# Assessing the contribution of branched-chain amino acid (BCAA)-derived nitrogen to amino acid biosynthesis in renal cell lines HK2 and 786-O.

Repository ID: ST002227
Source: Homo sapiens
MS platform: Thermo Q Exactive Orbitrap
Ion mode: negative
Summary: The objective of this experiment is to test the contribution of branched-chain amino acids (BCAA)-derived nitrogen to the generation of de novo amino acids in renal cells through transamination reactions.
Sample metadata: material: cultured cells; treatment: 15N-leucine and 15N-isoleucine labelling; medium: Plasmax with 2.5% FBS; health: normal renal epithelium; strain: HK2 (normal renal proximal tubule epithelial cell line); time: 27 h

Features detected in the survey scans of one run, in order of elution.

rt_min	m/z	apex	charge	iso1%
24.32	265.147	1.7e5	-	-
24.32	305.175	5.7e4	-	-
24.34	157.123	9.7e5	-	-
24.34	102.056	2.0e5	-	-
24.43	129.092	5.5e5	-	-
24.43	144.975	4.5e5	-	-
24.43	76.970	1.6e5	-	-
24.49	146.965	6.7e5	-	-
24.49	116.928	2.1e5	-	-
24.56	157.123	9.4e5	-	-
24.56	129.092	5.3e5	-	-
24.56	103.999	3.1e5	-	-
24.58	116.928	2.8e5	-	-
24.60	85.029	2.1e5	-	-
24.66	103.999	2.9e5	-	-
24.68	114.936	2.4e5	-	-
24.71	107.934	4.9e5	-	-
24.79	157.123	9.5e5	-	-
24.79	138.019	5.5e5	-	-
24.88	146.965	7.1e5	-	-
24.90	138.019	5.1e5	-	-
